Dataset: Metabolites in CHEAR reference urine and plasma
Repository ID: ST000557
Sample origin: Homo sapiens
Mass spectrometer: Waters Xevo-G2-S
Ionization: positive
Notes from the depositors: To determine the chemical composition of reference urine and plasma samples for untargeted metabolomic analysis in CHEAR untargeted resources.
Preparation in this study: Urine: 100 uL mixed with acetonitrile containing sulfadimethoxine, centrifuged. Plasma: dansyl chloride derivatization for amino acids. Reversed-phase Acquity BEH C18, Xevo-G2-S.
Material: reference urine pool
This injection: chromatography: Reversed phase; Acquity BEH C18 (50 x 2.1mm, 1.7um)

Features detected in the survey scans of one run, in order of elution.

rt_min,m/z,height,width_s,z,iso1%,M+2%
0.76,135.063,1.9e2,4,-,-,-
0.76,331.020,1.3e2,14,-,-,-
0.76,200.027,1.1e2,6,-,-,-
0.76,210.966,1.0e2,7,-,-,-
0.78,329.021,4.7e2,10,-,-,-
0.78,78.034,3.6e2,8,-,-,-
0.78,554.896,2.6e2,7,-,-,-
0.78,564.898,2.4e2,9,-,-,-
0.78,214.975,2.1e2,9,-,-,-
0.78,145.061,1.9e2,7,-,-,-
0.78,556.935,1.8e2,8,-,-,-
0.78,396.003,1.5e2,11,-,-,-
0.78,161.248,8.3e1,6,-,-,-
0.79,435.027,3.9e2,11,-,-,-
0.79,317.986,3.3e2,19,-,-,-
0.79,137.983,2.6e2,3,-,-,-
0.79,221.208,2.6e2,9,-,-,-
0.79,145.075,1.9e2,7,-,-,-
0.79,130.060,1.8e2,11,-,-,-
0.79,221.219,1.6e2,12,-,-,-
0.79,114.156,1.5e2,11,-,-,-
0.79,553.941,1.2e2,9,-,-,-
0.81,222.020,6.0e2,15,-,-,-
0.81,280.966,5.3e2,7,-,-,-
0.81,325.026,4.9e2,10,-,-,-
0.81,224.959,3.0e2,5,-,-,-
0.81,223.007,2.4e2,8,-,-,-
0.81,428.994,2.1e2,10,-,-,-
0.81,130.069,1.5e2,9,-,-,-
0.81,114.150,9.8e1,9,-,-,-
0.81,335.012,9.4e1,10,-,-,-
0.83,222.025,6.8e2,18,-,-,-
0.83,553.894,4.3e2,16,-,-,-
0.83,279.949,4.1e2,9,-,-,-
0.83,221.212,3.6e2,12,-,-,-
0.83,564.909,3.3e2,9,-,-,-
0.83,323.997,3.0e2,11,-,-,-
0.83,335.970,2.5e2,10,-,-,-
0.83,312.987,2.5e2,9,-,-,-
0.83,214.963,2.2e2,20,-,-,-
0.83,397.985,2.1e2,10,-,-,-
0.83,130.066,1.9e2,26,-,-,-
0.83,580.907,1.7e2,17,-,-,-
0.83,408.949,1.6e2,13,-,-,-
0.83,556.874,1.4e2,5,-,-,-
0.83,436.041,9.2e1,6,-,-,-
0.83,160.153,6.9e1,6,-,-,-
0.84,237.019,6.5e2,13,-,-,-
0.84,325.015,5.6e2,10,-,-,-
0.84,277.170,4.5e2,10,-,-,-
0.84,385.955,4.0e2,9,-,-,-
0.84,398.963,3.4e2,12,-,-,-
0.84,194.121,2.4e2,7,-,-,-
0.84,137.991,2.4e2,8,-,-,-
0.84,564.881,2.2e2,4,-,-,-
0.84,222.012,2.1e2,6,-,-,-
0.84,157.084,1.5e2,6,-,-,-
0.84,560.913,1.2e2,7,-,-,-
0.84,320.002,9.9e1,14,-,-,-
0.86,397.968,4.6e2,5,-,-,-
0.86,223.019,4.0e2,12,-,-,-
0.86,287.968,2.9e2,14,-,-,-
0.86,330.027,2.9e2,8,-,-,-
0.86,283.937,2.6e2,9,-,-,-
0.86,317.969,2.4e2,5,-,-,-
0.86,288.966,2.4e2,7,-,-,-
0.86,553.868,2.4e2,6,-,-,-
0.86,280.106,1.5e2,6,-,-,-
0.86,200.016,1.2e2,12,-,-,-
0.88,229.148,4.8e2,8,-,-,-
0.88,469.885,4.3e2,10,-,-,-
0.88,237.023,2.9e2,6,-,-,-
0.88,322.146,1.6e2,8,-,-,-
0.88,139.989,1.3e2,23,-,-,-
0.88,471.891,9.4e1,6,-,-,-
0.89,399.958,4.4e2,25,-,-,-
0.89,214.979,3.2e2,12,-,-,-
0.89,157.073,1.6e2,8,-,-,-
0.89,243.001,1.5e2,9,-,-,-
0.89,390.211,1.4e2,9,-,-,-
0.91,285.952,6.3e2,8,-,-,-
0.91,283.964,4.0e2,9,-,-,-
0.91,222.035,2.0e2,6,-,-,-
0.91,428.987,1.9e2,8,-,-,-
0.91,173.961,1.8e2,5,-,-,-
0.91,558.898,1.8e2,14,-,-,-
0.91,281.952,1.6e2,7,-,-,-
0.91,208.963,1.4e2,5,-,-,-
0.93,153.066,5.3e2,8,-,-,-
0.93,194.118,3.5e2,14,-,-,-
0.93,279.112,2.6e2,6,-,-,-
0.93,153.074,1.5e2,5,-,-,-
0.94,166.069,2.5e2,4,-,-,-
0.94,142.069,2.2e2,7,-,-,-
0.94,171.156,1.4e2,8,-,-,-
0.94,334.018,1.2e2,11,-,-,-
0.97,117.064,1.8e2,7,-,-,-
0.98,332.020,2.5e2,10,-,-,-
0.98,161.252,2.5e2,11,-,-,-
0.98,158.082,1.8e2,10,-,-,-
1.00,252.075,1.2e2,13,-,-,-
1.02,160.142,2.1e2,11,-,-,-
1.02,236.156,2.1e2,9,-,-,-
1.02,144.219,1.6e2,4,-,-,-
1.03,160.224,4.4e2,7,-,-,-
1.03,160.380,4.0e2,9,-,-,-
1.03,191.044,2.2e2,5,-,-,-
1.03,158.998,1.6e2,13,-,-,-
1.03,135.072,1.5e2,9,-,-,-
1.03,155.966,1.3e2,8,-,-,-
1.03,134.208,1.3e2,5,-,-,-
1.03,333.019,1.3e2,12,-,-,-
1.03,239.075,1.2e2,8,-,-,-
1.03,96.042,8.7e1,7,-,-,-
1.07,155.984,2.1e2,16,-,-,-
1.07,161.248,1.9e2,6,-,-,-
1.07,160.369,1.8e2,5,-,-,-
1.07,222.111,1.2e2,7,-,-,-
1.07,224.130,1.1e2,7,-,-,-
1.07,89.047,1.1e2,16,-,-,-
1.07,233.987,1.1e2,7,-,-,-
1.08,214.988,6.4e2,12,-,-,-
1.08,161.257,2.6e2,8,-,-,-
1.08,116.063,1.7e2,7,-,-,-
1.08,97.080,9.3e1,7,-,-,-
1.10,118.086,5.1e2,12,-,-,-
1.10,158.070,3.6e2,6,-,-,-
1.10,145.075,2.9e2,5,-,-,-
1.10,162.110,1.6e2,5,-,-,-
1.10,252.065,1.5e2,7,-,-,-
1.12,279.106,2.7e2,16,-,-,-
1.12,140.009,2.7e2,11,-,-,-
1.12,145.056,1.6e2,18,-,-,-
1.12,170.070,7.0e1,5,-,-,-
1.14,97.077,1.8e2,25,-,-,-
1.14,222.121,1.7e2,5,-,-,-
1.14,215.991,1.6e2,3,-,-,-
1.14,130.055,1.5e2,16,-,-,-
1.15,160.130,3.3e2,12,-,-,-
1.17,145.047,3.6e2,39,-,-,-
1.17,200.022,2.7e2,16,-,-,-
1.17,159.002,1.4e2,11,-,-,-
1.19,221.014,4.1e2,8,-,-,-
1.19,322.147,1.7e2,12,-,-,-
1.20,332.015,1.8e2,6,-,-,-
1.20,233.994,1.7e2,9,-,-,-
1.20,173.966,1.4e2,12,-,-,-
1.20,197.000,1.1e2,7,-,-,-
1.22,140.004,3.8e2,22,-,-,-
1.22,143.035,1.3e2,17,-,-,-
1.24,155.978,3.9e2,19,-,-,-
1.24,157.074,1.2e2,4,-,-,-
1.24,157.043,9.5e1,7,-,-,-
1.25,158.074,4.9e2,9,-,-,-
1.25,142.204,2.4e2,6,-,-,-
1.25,160.119,1.9e2,9,-,-,-
1.25,215.998,1.3e2,7,-,-,-
1.25,143.188,1.1e2,7,-,-,-
1.25,236.144,1.1e2,13,-,-,-
1.28,197.008,1.2e2,7,-,-,-
1.29,118.090,4.4e2,6,-,-,-
1.29,145.051,2.6e2,10,-,-,-
1.29,157.061,9.0e1,7,-,-,-
1.31,155.974,5.0e2,33,-,-,-
1.31,239.068,3.1e2,7,-,-,-
1.31,118.081,3.1e2,8,-,-,-
1.31,157.079,2.6e2,5,-,-,-
1.31,252.065,1.3e2,9,-,-,-
1.31,90.042,7.1e1,10,-,-,-
1.31,140.360,6.2e1,11,-,-,-
1.33,194.123,3.3e2,12,-,-,-
1.33,86.018,7.2e1,11,-,-,-
1.34,162.094,6.7e2,11,-,-,-
1.34,160.051,2.4e2,14,-,-,-
1.34,162.106,2.2e2,7,-,-,-
1.34,144.211,1.2e2,9,-,-,-
1.36,145.070,4.9e2,16,-,-,-
1.36,158.084,2.1e2,10,-,-,-
1.36,115.042,1.9e2,17,-,-,-
1.36,157.979,1.8e2,6,-,-,-
1.36,143.182,1.1e2,6,-,-,-
1.38,160.125,3.4e2,7,-,-,-
1.38,142.208,2.6e2,18,-,-,-
1.38,155.985,2.3e2,9,-,-,-
1.38,146.073,1.4e2,11,-,-,-
1.39,157.037,1.7e2,16,-,-,-
1.39,186.031,1.6e2,13,-,-,-
1.39,130.069,1.0e2,16,-,-,-
1.41,157.077,4.2e2,16,-,-,-
1.41,140.001,3.7e2,6,-,-,-
1.41,160.733,3.2e2,7,-,-,-
1.41,152.075,1.9e2,6,-,-,-
1.41,135.075,1.5e2,13,-,-,-
1.41,200.012,9.2e1,9,-,-,-
1.43,145.079,5.8e2,9,-,-,-
1.43,134.213,4.4e2,5,-,-,-
1.43,379.076,1.4e2,11,-,-,-
1.43,157.031,1.3e2,12,-,-,-
1.43,375.085,1.3e2,8,-,-,-
1.43,137.992,1.1e2,18,-,-,-
1.43,103.043,1.0e2,7,-,-,-
1.43,159.998,8.2e1,10,-,-,-
1.44,117.062,5.5e2,6,-,-,-
1.44,144.223,5.2e2,11,-,-,-
1.44,160.060,2.8e2,6,-,-,-
1.44,160.150,2.5e2,9,-,-,-
1.44,115.048,2.2e2,6,-,-,-
1.46,162.088,3.7e2,4,-,-,-
1.46,239.063,2.8e2,8,-,-,-
1.46,171.153,9.6e1,12,-,-,-
1.46,149.062,7.4e1,8,-,-,-
1.50,118.083,3.7e2,9,-,-,-
1.50,133.053,1.2e2,9,-,-,-
1.50,214.096,1.2e2,7,-,-,-
1.50,145.047,1.1e2,9,-,-,-
1.51,161.033,6.7e2,12,-,-,-
1.51,232.158,2.7e2,4,-,-,-
1.51,322.126,2.5e2,5,-,-,-
1.51,161.223,1.1e2,16,-,-,-
1.53,139.991,1.7e2,14,-,-,-
1.53,193.099,1.6e2,8,-,-,-
1.55,178.122,1.5e2,16,-,-,-
1.56,144.219,4.5e2,8,-,-,-
1.56,143.105,1.8e2,5,-,-,-
1.56,221.042,1.0e2,18,-,-,-
1.58,89.042,5.2e2,8,-,-,-
1.58,322.137,2.9e2,7,-,-,-
1.58,381.081,1.4e2,6,-,-,-
1.60,252.069,2.5e2,6,-,-,-
1.60,200.022,1.6e2,8,-,-,-
1.60,194.126,1.6e2,9,-,-,-
1.60,158.998,1.3e2,7,-,-,-
1.60,221.011,1.3e2,9,-,-,-
1.60,152.075,1.2e2,5,-,-,-
1.60,375.098,1.0e2,9,-,-,-
1.62,140.004,4.4e2,20,-,-,-
1.62,221.025,3.1e2,8,-,-,-
1.62,146.062,2.8e2,9,-,-,-
1.62,142.202,2.0e2,18,-,-,-
1.62,143.192,1.9e2,4,-,-,-
1.62,200.031,1.6e2,10,-,-,-
1.62,158.062,1.4e2,7,-,-,-
1.62,173.132,1.2e2,12,-,-,-
1.62,133.080,9.6e1,10,-,-,-
1.64,162.103,4.4e2,7,-,-,-
1.64,322.145,3.2e2,21,-,-,-
1.64,239.079,1.8e2,11,-,-,-
1.65,214.995,4.0e2,8,-,-,-
1.65,379.081,1.1e2,6,-,-,-
1.67,173.960,1.0e2,8,-,-,-
1.69,221.031,2.2e2,13,-,-,-
1.69,142.212,1.9e2,8,-,-,-
1.69,158.084,1.5e2,18,-,-,-
1.69,276.030,1.4e2,9,-,-,-
1.70,155.980,2.0e2,9,-,-,-
1.70,143.033,1.3e2,5,-,-,-
1.70,178.130,8.0e1,8,-,-,-
1.72,118.087,6.0e2,23,-,-,-
1.72,108.044,5.7e1,7,-,-,-
1.74,144.226,3.7e2,5,-,-,-
1.74,160.062,3.3e2,24,-,-,-
1.74,135.055,1.8e2,10,-,-,-
1.74,184.087,8.6e1,9,-,-,-
1.75,162.084,3.1e2,12,-,-,-
1.75,143.180,2.6e2,8,-,-,-
1.75,194.121,2.1e2,13,-,-,-
1.75,161.062,2.0e2,17,-,-,-
1.75,143.192,1.5e2,5,-,-,-
1.75,133.050,1.2e2,8,-,-,-
1.77,140.008,1.9e2,7,-,-,-
1.77,143.489,1.4e2,7,-,-,-
1.77,161.220,1.1e2,16,-,-,-
1.79,200.026,2.8e2,9,-,-,-
1.79,114.037,2.6e2,6,-,-,-
1.79,130.065,1.5e2,7,-,-,-
1.79,157.051,1.0e2,7,-,-,-
1.80,157.072,4.6e2,10,-,-,-
1.80,166.026,2.6e2,9,-,-,-
1.80,160.113,2.6e2,17,-,-,-
1.80,143.493,1.4e2,17,-,-,-
1.80,194.111,1.2e2,11,-,-,-
1.82,157.060,2.0e2,9,-,-,-
1.82,161.358,1.3e2,8,-,-,-
1.82,157.092,1.1e2,12,-,-,-
1.82,161.050,1.1e2,7,-,-,-
1.82,224.033,5.8e1,9,-,-,-
1.84,135.071,3.8e2,6,-,-,-
1.84,221.019,3.0e2,6,-,-,-
1.84,118.063,2.3e2,6,-,-,-
1.84,166.044,1.7e2,6,-,-,-
1.86,217.108,1.9e2,8,-,-,-
1.87,112.020,1.5e2,10,-,-,-
1.87,306.146,1.5e2,9,-,-,-
1.87,155.967,1.4e2,11,-,-,-
1.87,351.065,1.1e2,8,-,-,-
1.89,107.050,2.0e2,11,-,-,-
1.89,276.030,2.0e2,16,-,-,-
1.89,160.041,1.2e2,13,-,-,-
1.89,117.199,1.0e2,9,-,-,-
1.91,115.039,2.0e2,25,-,-,-
1.91,185.140,1.9e2,4,-,-,-
1.94,185.128,6.6e2,4,-,-,-
1.94,218.096,3.7e2,4,-,-,-
1.94,123.044,2.7e2,12,-,-,-
1.94,134.200,1.4e2,11,-,-,-
1.94,173.961,1.1e2,8,-,-,-
1.96,160.149,3.3e2,25,-,-,-
1.96,118.065,2.2e2,6,-,-,-
1.96,103.045,1.9e2,13,-,-,-
1.96,126.092,1.6e2,7,-,-,-
1.98,381.065,1.5e2,10,-,-,-
1.98,143.126,1.5e2,6,-,-,-
2.00,322.161,3.0e2,8,-,-,-
2.00,379.075,2.5e2,12,-,-,-
2.00,159.054,1.6e2,12,-,-,-
2.00,194.117,9.8e1,9,-,-,-
2.01,157.048,2.3e2,10,-,-,-
2.01,106.068,1.5e2,12,-,-,-
2.01,383.087,1.5e2,4,-,-,-
2.03,322.142,6.6e2,7,-,-,-
2.03,157.089,4.5e2,6,-,-,-
2.03,116.193,4.0e2,9,-,-,-
2.03,103.041,3.3e2,5,-,-,-
2.03,140.010,2.2e2,7,-,-,-
2.03,218.082,1.6e2,8,-,-,-
2.03,107.055,9.2e1,7,-,-,-
2.03,157.012,8.1e1,9,-,-,-
2.05,133.055,3.3e2,12,-,-,-
2.05,433.127,2.3e2,9,-,-,-
2.05,130.057,2.1e2,7,-,-,-
2.05,236.150,1.5e2,19,-,-,-
2.05,140.374,1.0e2,7,-,-,-
2.06,228.111,6.0e2,5,-,-,-
2.06,115.042,4.9e2,8,-,-,-
2.06,381.073,4.1e2,11,-,-,-
2.06,344.127,3.4e2,5,-,-,-
2.06,372.063,2.4e2,6,-,-,-
2.06,274.042,2.2e2,4,-,-,-
2.06,115.051,1.7e2,10,-,-,-
2.06,139.990,1.3e2,14,-,-,-
2.08,304.189,6.0e2,9,-,-,-
2.08,379.080,5.4e2,11,-,-,-
2.08,114.033,5.0e2,13,-,-,-
2.08,218.092,3.5e2,8,-,-,-
2.08,114.041,3.4e2,10,-,-,-
2.08,257.111,3.3e2,10,-,-,-
2.08,118.068,2.5e2,4,-,-,-
2.08,252.071,2.2e2,5,-,-,-
2.08,107.046,9.7e1,4,-,-,-
2.08,108.045,8.8e1,7,-,-,-
2.10,373.094,5.6e2,7,-,-,-
2.10,116.185,5.5e2,12,-,-,-
2.10,160.683,3.9e2,9,-,-,-
2.10,130.065,3.9e2,9,-,-,-
2.10,351.068,2.7e2,9,-,-,-
2.10,131.066,1.4e2,10,-,-,-
2.11,162.085,6.6e2,8,-,-,-
2.11,274.030,2.4e2,10,-,-,-
2.11,140.352,1.1e2,7,-,-,-
2.11,380.079,9.5e1,9,-,-,-
2.13,158.084,2.6e2,13,-,-,-
2.13,157.020,1.4e2,8,-,-,-
2.13,133.082,1.2e2,6,-,-,-
2.15,260.102,6.3e2,5,-,-,-
2.16,148.113,5.5e2,5,-,-,-
2.16,157.976,1.2e2,23,-,-,-
2.18,140.001,3.1e2,10,-,-,-
2.18,268.119,2.9e2,6,-,-,-
2.18,200.025,2.7e2,6,-,-,-
2.20,287.113,2.2e2,16,-,-,-
2.20,276.143,2.0e2,9,-,-,-
2.20,181.030,1.8e2,3,-,-,-
2.20,245.101,1.3e2,8,-,-,-
2.22,214.990,3.4e2,9,-,-,-
2.22,130.048,1.4e2,6,-,-,-
2.22,137.990,8.5e1,8,-,-,-
2.24,167.041,6.2e2,8,-,-,-
2.24,118.093,5.1e2,12,-,-,-
2.24,464.117,3.6e2,6,-,-,-
2.24,130.068,2.3e2,9,-,-,-
2.24,138.042,2.2e2,5,-,-,-
2.24,246.160,1.5e2,9,-,-,-
2.24,118.066,1.4e2,8,-,-,-
2.24,227.085,7.2e1,6,-,-,-
2.25,301.214,6.0e2,8,-,-,-
2.25,462.154,3.5e2,5,-,-,-
2.25,110.070,2.0e2,6,-,-,-
2.25,214.101,1.5e2,7,-,-,-
2.27,224.096,5.9e2,9,-,-,-
2.27,462.104,2.7e2,8,-,-,-
2.27,225.093,2.1e2,8,-,-,-
2.27,242.135,2.0e2,9,-,-,-
2.27,158.995,1.8e2,6,-,-,-
2.27,231.142,1.3e2,6,-,-,-
2.29,214.984,3.2e2,7,-,-,-
2.30,89.036,3.9e2,10,-,-,-
2.30,140.014,1.2e2,13,-,-,-
2.32,185.130,2.7e2,4,-,-,-
2.32,304.153,2.2e2,11,-,-,-
2.32,146.067,2.1e2,7,-,-,-
